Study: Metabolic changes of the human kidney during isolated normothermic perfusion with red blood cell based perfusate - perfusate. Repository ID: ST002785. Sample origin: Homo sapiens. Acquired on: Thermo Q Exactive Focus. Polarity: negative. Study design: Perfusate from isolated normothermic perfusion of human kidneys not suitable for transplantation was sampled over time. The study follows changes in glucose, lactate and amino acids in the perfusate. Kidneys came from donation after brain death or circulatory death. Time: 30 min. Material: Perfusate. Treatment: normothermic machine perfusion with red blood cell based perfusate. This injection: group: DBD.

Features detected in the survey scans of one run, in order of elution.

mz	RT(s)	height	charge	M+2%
105.019	653	2.3e5	-	-
175.013	653	1.2e5	-	-
724.201	653	2.0e5	1	-
646.187	653	5.3e4	1	-
125.900	653	3.3e4	-	-
357.289	654	6.2e4	-	-
75.008	654	5.1e4	-	-
119.070	654	4.7e4	-	-
711.105	654	4.2e4	-	-
722.202	655	1.7e5	-	-
96.960	655	6.7e4	-	-
315.254	655	4.2e4	-	-
220.119	655	1.3e5	-	-
160.025	655	5.4e4	-	-
116.928	656	2.9e5	-	-
130.022	656	1.9e5	-	-
405.102	656	2.5e5	-	-
471.048	656	2.3e5	1	-
173.082	656	2.1e5	-	-
369.982	656	1.5e5	-	-
708.112	656	6.0e4	-	-
119.069	656	5.1e4	-	-
112.937	656	1.7e5	-	-
635.086	656	1.3e5	-	-
306.076	656	3.5e4	-	-
147.946	656	3.3e4	-	-
159.077	657	2.1e5	1	-
187.061	657	4.1e4	-	-
707.110	657	1.9e5	-	-
357.289	658	5.9e4	-	-
317.539	658	3.6e4	-	-
699.004	658	3.4e4	-	-
132.030	658	3.1e5	-	-
697.007	658	1.2e5	-	-
117.056	658	4.2e4	-	-
146.082	658	3.2e4	-	-
315.041	658	6.7e4	-	-
316.540	658	6.3e4	-	-
696.009	659	1.3e5	-	-
175.994	659	5.9e4	-	-
368.984	659	1.6e5	-	-
174.497	659	1.1e5	-	-
634.087	659	1.1e5	-	-
344.005	659	1.1e5	-	-
317.039	659	7.4e4	-	-
636.084	659	7.4e4	1	-
102.056	659	6.8e4	-	-
695.011	659	6.7e4	-	-
495.055	659	4.0e4	-	-
115.040	660	2.2e5	-	-
494.055	660	7.0e4	-	-
119.001	660	5.5e4	-	-
119.071	660	4.0e4	-	-
133.014	660	2.9e5	-	-
174.994	660	1.4e5	-	-
149.056	660	1.3e5	-	-
96.957	660	6.4e4	-	-
218.067	660	5.8e4	-	-
698.005	660	5.5e4	-	-
370.979	660	5.3e4	-	-
505.100	660	4.7e4	-	-
228.049	660	4.7e4	-	-
302.005	660	4.1e4	-	-
125.900	660	3.6e4	-	-
173.499	661	2.2e5	-	-
194.927	661	1.2e5	-	-
196.885	661	4.6e4	-	-
147.043	661	4.5e4	-	-
179.073	661	4.1e4	-	-
139.080	661	9.0e4	-	-
168.027	661	6.0e4	-	-
357.280	661	5.9e4	-	-
293.018	661	5.9e4	-	-
138.074	661	3.8e4	-	-
122.032	661	3.8e4	-	-
282.962	661	3.7e4	-	-
239.094	661	3.2e4	-	-
188.056	661	2.0e5	-	-
156.087	661	1.4e5	-	-
433.132	661	1.3e5	-	-
155.078	662	1.4e5	-	-
190.035	662	4.6e4	-	-
444.177	662	7.3e4	-	-
159.095	662	6.7e4	-	-
112.098	662	6.4e4	-	-
148.050	662	5.2e4	-	-
148.991	663	2.9e5	-	-
105.001	663	3.3e4	-	-
445.968	663	6.4e4	-	-
174.040	663	3.2e5	-	-
677.038	663	1.3e5	-	-
444.970	663	1.1e5	-	-
678.037	663	9.0e4	-	-
204.051	663	3.3e4	-	-
391.045	664	1.3e5	-	-
446.965	664	4.9e4	-	-
393.662	664	7.9e4	-	-
679.035	664	7.2e4	1	-
338.016	664	6.1e4	-	-
159.939	664	5.6e4	-	-
356.926	664	4.3e4	-	-
672.164	664	4.1e4	-	-
661.062	664	3.8e4	-	-
662.060	664	3.2e4	-	-
98.025	664	3.7e4	-	-
122.033	665	4.4e4	-	-
122.022	665	3.3e4	-	-
663.059	665	4.6e4	-	-
174.937	665	1.9e5	-	-
201.025	665	1.5e5	1	-
411.020	665	1.3e5	-	-
118.942	666	3.9e4	-	-
371.119	666	3.7e4	-	-
249.098	666	3.2e4	-	-
477.086	666	3.2e4	-	-
143.071	666	5.9e4	-	-
98.967	666	4.9e4	-	-
147.030	666	2.9e5	1	-
98.956	666	2.1e5	-	-
159.066	666	1.2e5	-	-
124.040	666	7.1e4	-	-
600.138	666	6.4e4	-	-
321.542	666	4.8e4	-	-
272.924	666	3.2e4	-	-
156.523	667	3.1e5	2	-
476.083	667	1.3e5	-	-
671.162	667	9.5e4	-	-
487.128	667	7.8e4	-	-
290.952	667	6.7e4	-	-
649.193	667	6.7e4	1	-
335.035	667	6.6e4	-	-
465.995	667	6.5e4	-	-
583.173	667	6.3e4	-	-
328.872	667	5.4e4	-	-
160.935	667	3.6e4	-	-
384.045	667	2.9e5	1	-
643.089	667	1.2e5	-	-
178.963	667	4.6e4	-	-
412.021	667	3.5e4	-	-
265.148	667	4.3e4	-	-
321.041	668	1.3e5	-	-
88.040	668	1.0e5	-	-
358.143	668	4.8e4	-	-
115.004	668	1.3e5	-	-
644.091	668	4.9e4	-	-
486.060	668	4.2e4	-	-
187.072	668	4.2e4	-	-
308.054	669	7.8e4	-	-
291.218	669	6.8e4	-	-
299.565	669	6.0e4	-	-
343.066	669	1.3e5	-	-
315.057	669	9.4e4	-	-
135.030	669	8.2e4	-	-
97.959	669	4.4e4	-	-
288.083	669	4.3e4	-	-
165.510	669	3.9e4	-	-
688.143	669	8.7e4	1	-
117.929	669	7.4e4	-	-
337.019	669	6.8e4	-	-
646.256	669	5.9e4	1	-
203.103	669	4.2e4	-	-
122.025	669	3.7e4	-	-
159.114	670	6.4e4	-	-
103.040	670	1.9e5	-	-
163.025	671	2.5e5	-	-
165.014	671	2.9e5	-	-
247.093	671	1.5e5	1	-
169.976	671	6.0e4	-	-
423.038	672	9.0e4	-	-
349.098	672	8.4e4	-	-
425.017	672	8.1e4	-	-
119.001	672	4.5e4	-	-
366.985	672	4.3e4	-	-
369.060	672	4.2e4	-	-
473.075	672	3.4e4	-	-
307.554	672	3.0e5	-	-
687.139	672	3.0e5	-	-
119.070	672	5.1e4	-	-
140.986	672	4.9e4	-	-
77.298	672	4.1e4	-	-
508.086	672	3.2e4	-	-
92.975	672	4.9e4	-	-
377.024	672	4.3e4	-	-
212.005	672	4.1e4	-	-
946.144	672	3.9e4	-	-
343.568	672	3.8e4	-	-
157.098	672	3.2e4	-	-
617.117	673	1.3e5	-	-
164.510	673	1.2e5	-	-
88.040	673	7.5e4	-	-
168.006	673	5.2e4	-	-
308.552	673	4.8e4	-	-
244.001	673	4.3e4	-	-
331.025	673	3.0e5	1	-
119.000	673	5.5e4	-	-
393.043	673	4.8e4	-	-
165.515	673	4.5e4	-	-
411.033	673	3.9e4	-	-
494.049	673	1.5e5	2	-
273.073	673	1.0e5	-	-
88.012	673	4.2e4	-	-
165.009	674	1.3e5	-	-
721.066	674	1.1e5	1	-
472.573	674	9.5e4	1	-
315.041	674	7.1e4	-	-
504.994	674	6.7e4	-	-
340.021	674	4.2e4	-	-
144.030	674	3.5e4	-	-
164.069	674	3.3e4	-	-
618.112	674	6.4e4	-	-
217.003	674	1.7e5	-	-
311.019	674	6.4e4	-	-
352.015	674	6.3e4	-	-
122.032	674	4.0e4	-	-
638.096	674	3.3e4	-	-
131.035	675	2.6e5	-	-
130.948	675	1.4e5	-	-
421.041	675	2.5e5	1	-
160.061	675	7.5e4	-	-
184.994	675	4.6e4	-	-
174.992	676	4.1e4	-	-
96.986	676	3.5e4	-	-
555.154	677	6.3e4	-	-
833.194	677	6.9e4	1	-
386.039	677	6.5e4	-	-
417.098	678	4.1e4	-	-
420.027	678	4.0e4	-	-
580.162	678	3.8e4	-	-
364.055	678	3.7e4	-	-
310.054	678	3.3e4	-	-
175.036	678	4.8e4	-	-
125.900	678	3.3e4	-	-
173.072	678	4.7e4	-	-
96.986	679	3.8e4	-	-
245.030	679	1.3e5	-	-
122.907	679	6.4e4	-	-
615.174	679	3.3e4	-	-
119.070	679	5.2e4	-	-
270.003	679	3.9e4	-	-
126.056	680	5.3e4	-	-
122.033	680	3.6e4	-	-
229.002	680	3.2e4	-	-
154.062	681	2.4e5	1	-
140.917	681	1.1e5	-	-
387.997	682	3.0e5	1	-
229.012	682	1.6e5	-	-
461.980	682	1.6e5	-	-
463.978	682	1.6e5	-	-
418.031	682	1.3e5	-	-
273.025	682	9.3e4	-	-
140.986	682	4.3e4	-	-
226.072	682	4.1e4	-	-
171.006	682	2.3e5	-	-
668.178	682	3.2e4	2	-
122.032	683	3.3e4	-	-
861.267	683	2.0e5	1	-
1007.320	683	6.9e4	1	-
96.977	683	3.5e4	-	-
149.009	683	3.1e5	-	-
185.045	683	1.3e5	1	-
229.035	683	1.0e5	-	-
142.996	683	6.7e4	-	-
221.066	683	6.1e4	-	-
458.070	683	4.6e4	-	-
525.144	683	4.6e4	-	-
790.243	684	1.4e5	1	24
549.166	684	9.2e4	1	-
566.157	684	9.2e4	1	-
645.185	684	9.1e4	1	-
125.899	684	3.4e4	-	-
316.116	684	1.7e5	-	-
190.035	684	1.3e5	-	-
539.138	684	6.0e4	-	-
585.164	684	5.1e4	-	-
242.080	684	3.3e4	-	-
122.032	685	3.7e4	-	-
142.979	685	3.7e4	-	-
96.976	686	1.1e5	-	-
110.985	686	7.9e4	-	-
119.069	686	5.2e4	-	-
167.057	686	1.1e5	-	-
168.990	686	7.1e4	-	-
371.082	686	6.6e4	-	-
95.980	687	8.2e4	-	-
679.123	687	3.6e4	-	-
99.006	687	2.8e5	-	-
98.972	687	1.8e5	-	-
156.005	687	1.0e5	-	-
214.048	687	9.1e4	-	-
210.992	687	5.8e4	-	-
96.986	688	3.2e4	-	-
225.008	689	3.2e4	-	-
76.970	689	4.6e4	-	-
290.088	690	2.2e5	-	-
386.049	690	1.3e5	1	-
373.065	690	7.5e4	-	-
311.086	690	6.4e4	-	-
427.007	690	5.6e4	-	-
576.190	690	4.5e4	-	-
431.016	690	3.4e4	-	-
268.916	690	3.2e4	-	-
271.093	690	1.5e5	-	-
233.030	690	3.7e4	-	-
232.979	690	3.2e4	-	-
100.985	690	5.6e4	-	-
723.198	691	8.7e4	1	-
176.064	691	5.3e4	-	-
228.876	691	4.6e4	-	-
306.082	691	4.5e4	-	-
699.113	691	3.5e4	-	-
96.995	692	3.6e4	-	-
159.078	692	3.9e4	-	-
210.910	692	3.6e4	-	-
125.900	692	3.3e4	-	-
216.853	693	2.0e5	-	-
175.024	693	1.4e5	-	-
272.826	693	6.6e4	-	-
272.876	693	4.4e4	-	-
204.015	693	3.2e4	-	-
196.976	693	2.9e5	-	-
254.913	693	2.0e5	-	-
274.872	693	1.8e5	-	-
158.993	693	1.5e5	-	-
289.033	693	1.0e5	-	-
168.050	693	9.4e4	-	-
195.906	693	7.0e4	-	-
136.991	693	4.9e4	-	-
217.854	693	4.9e4	-	-
439.086	693	4.2e4	-	-
189.088	693	4.0e4	-	-
314.880	693	3.6e4	-	-
156.001	693	2.5e5	-	-
197.895	693	1.9e5	1	-
216.928	693	9.0e4	-	-
210.028	693	7.3e4	-	-
157.087	693	5.6e4	-	-
175.946	693	4.4e4	-	-
384.055	693	3.4e4	-	-
463.066	693	3.4e4	-	-
270.877	693	3.4e4	-	-
294.831	693	3.2e4	-	-
292.923	694	1.1e5	-	-
274.824	694	7.5e4	-	-
246.950	694	7.2e4	-	-
167.983	694	7.1e4	-	-
238.918	694	5.0e4	-	-
159.965	694	4.6e4	-	-
198.893	694	4.5e4	-	-
178.884	694	4.4e4	-	-
189.004	694	4.1e4	-	-
464.022	694	4.0e4	-	-
228.004	694	3.9e4	-	-
154.015	694	3.9e4	-	-
258.877	694	3.5e4	-	-
178.951	694	9.2e4	-	-
162.041	694	6.8e4	-	-
203.916	694	3.7e4	-	-
98.974	694	1.0e5	-	-
389.050	694	8.3e4	-	-
234.933	695	1.4e5	-	-
181.900	695	6.1e4	-	-
186.965	695	3.6e4	-	-
314.889	696	1.3e5	-	-
386.039	696	1.1e5	-	-
314.899	696	1.1e5	-	-
125.900	696	4.4e4	-	-
140.986	696	5.1e4	-	-
541.053	696	5.0e4	-	-
245.015	696	4.4e4	-	-
158.962	696	3.4e4	-	-
111.947	697	3.3e4	-	-
370.910	697	2.3e5	-	-
174.907	697	9.7e4	-	-
96.986	697	3.2e4	-	-
202.948	698	5.7e4	-	-
294.915	698	2.1e5	-	-
505.986	698	3.7e4	-	-
162.041	698	4.5e4	-	-
560.019	699	6.2e4	-	-
115.003	700	1.3e5	-	-
274.937	700	1.4e5	-	-
680.126	700	7.9e4	-	-
470.879	700	1.0e5	-	-
439.086	700	1.3e5	-	-
161.046	700	1.2e5	-	-
374.907	700	6.5e4	-	-
201.026	701	2.2e5	-	-
663.853	701	1.6e5	-	-
270.908	701	1.5e5	-	-
679.124	701	3.1e5	-	-
467.362	701	1.5e5	-	-
450.845	701	1.3e5	-	-
294.890	701	1.1e5	-	-
234.975	701	2.3e5	-	-
434.986	701	2.1e5	-	-
209.030	701	1.8e5	-	-
467.047	701	1.8e5	-	-
175.005	702	3.0e5	-	-
76.979	702	2.6e5	-	-
165.040	702	1.4e5	-	-
